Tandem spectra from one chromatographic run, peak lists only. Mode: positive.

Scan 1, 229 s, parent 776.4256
mz,intensity
70.072,60
169.137,60
197.132,115
229.157,64
230.117,211
245.117,999
246.119,138
296.199,171
298.178,53
331.164,133
342.183,103
355.163,66
395.266,86
397.246,61
427.271,54
455.267,138
472.293,63
496.315,60
527.284,50
555.331,58
583.325,317
584.327,125
608.341,52
626.351,106
707.409,106
708.411,50
725.420,197
726.421,83

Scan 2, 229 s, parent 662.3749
mz,intensity
70.071,105
86.102,64
120.086,69
148.065,52
169.138,66
197.132,70
199.111,85
209.096,52
217.136,62
229.157,107
230.117,51
244.133,65
245.116,999
246.120,133
296.200,75
297.192,68
298.178,223
342.183,144
355.165,58
369.253,64
397.246,265
427.272,67
455.266,141
496.315,248
497.317,64
583.323,212
584.329,80
593.367,68

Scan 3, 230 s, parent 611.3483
mz,intensity
70.071,121
86.102,77
120.086,95
148.065,54
169.137,138
195.116,50
197.133,261
201.127,124
209.096,56
212.106,65
217.137,78
227.106,60
229.158,80
245.117,999
246.120,167
296.199,291
297.202,57
342.184,184
355.163,60
395.267,154
427.273,69
455.267,162
456.270,64
472.293,63
492.320,78
555.331,50
583.325,203
584.328,79

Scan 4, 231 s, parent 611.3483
mz,intensity
70.072,137
86.102,71
120.085,80
148.065,50
169.137,178
195.117,48
197.132,305
201.127,56
209.096,59
217.137,67
245.117,999
246.120,132
296.200,290
297.202,53
342.184,214
343.186,47
355.165,54
358.213,48
395.267,163
396.269,47
427.272,83
455.267,155
456.271,51
472.292,60
492.321,67
555.331,49
583.324,182
584.328,67

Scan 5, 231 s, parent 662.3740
mz,intensity
70.072,107
86.102,81
120.086,65
148.064,58
169.137,53
197.132,94
199.111,88
209.096,68
217.137,58
227.105,50
229.158,117
244.132,123
245.117,999
246.120,110
296.201,74
297.191,61
298.179,200
342.183,133
369.253,53
397.246,236
398.250,59
427.271,51
455.269,107
496.315,199
497.319,71
583.325,192
584.326,75
593.367,61

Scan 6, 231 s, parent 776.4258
mz,intensity
70.071,72
120.085,96
169.137,72
183.153,132
197.133,117
211.148,93
215.143,120
217.137,71
229.158,310
230.116,248
244.132,180
245.117,999
246.119,118
263.142,77
296.198,151
331.163,119
342.184,116
344.185,75
395.267,89
455.265,127
472.289,96
527.284,68
583.324,300
584.330,106
626.349,88
707.410,77
725.420,162
774.428,85

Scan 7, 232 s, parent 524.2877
mz,intensity
70.071,353
86.102,167
110.076,389
116.075,142
120.085,178
130.070,285
136.078,188
155.065,322
169.080,527
181.102,385
183.153,399
215.142,977
217.138,135
223.158,160
225.142,555
226.147,170
229.158,705
251.151,149
266.130,294
282.163,791
283.168,207
310.159,999
311.161,218
395.230,591
396.236,170
411.205,473
412.203,160
524.288,222

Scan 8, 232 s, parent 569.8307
mz,intensity
70.072,369
86.102,240
110.075,144
120.085,273
136.079,141
171.153,301
183.153,310
185.167,406
195.117,155
199.112,212
211.147,274
213.164,345
217.137,309
227.105,345
229.158,647
230.116,176
243.137,144
244.133,157
245.118,999
246.124,149
342.183,449
358.206,285
427.271,246
455.268,547
456.267,162
472.292,214
486.273,141
555.333,144

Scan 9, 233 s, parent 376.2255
mz,intensity
91.059,81
106.070,235
107.074,40
118.070,264
174.132,999
175.135,130
217.137,294
218.139,43
231.152,229
232.156,71
259.146,80
263.141,470
264.145,34
376.223,50

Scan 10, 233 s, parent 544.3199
mz,intensity
70.071,379
86.103,250
110.076,667
116.075,819
120.086,208
127.091,679
134.076,125
155.085,999
156.087,123
183.153,408
211.146,201
215.143,109
217.138,189
223.157,156
226.122,110
229.157,884
233.143,123
245.130,132
251.154,295
274.158,133
279.146,310
284.134,108
302.155,188
348.205,483
349.207,106
392.232,334
399.201,124
461.289,275

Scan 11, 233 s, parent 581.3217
mz,intensity
70.071,405
84.052,100
86.102,218
110.077,181
116.075,338
120.085,143
155.086,151
182.049,102
183.153,363
185.170,143
197.133,108
211.147,289
213.090,110
215.144,108
217.137,100
223.158,171
226.121,136
227.105,95
229.157,999
230.117,154
230.162,172
245.120,191
251.153,187
284.127,171
326.208,146
348.208,113
461.291,120
468.243,91

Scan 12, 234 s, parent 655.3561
mz,intensity
70.071,232
86.102,116
110.076,248
116.076,281
120.086,129
136.079,251
147.081,145
155.085,109
169.137,224
183.153,401
197.130,210
211.147,261
212.105,112
213.160,102
217.084,117
217.135,159
227.106,196
229.123,126
229.158,999
230.116,134
244.132,721
245.118,292
261.128,117
310.217,165
326.174,154
326.208,111
344.183,119
383.232,160

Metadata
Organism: Staphylococcus aureus
Mass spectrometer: maXis
Preparation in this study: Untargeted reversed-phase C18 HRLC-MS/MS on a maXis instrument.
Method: RP-C18 untargeted LC-MS/MS, maXis
Medium: RPMI
Title: UCSD U01 iARM Set01 COM01 RPMI Metabolomics Untargeted RP-C18
Accession: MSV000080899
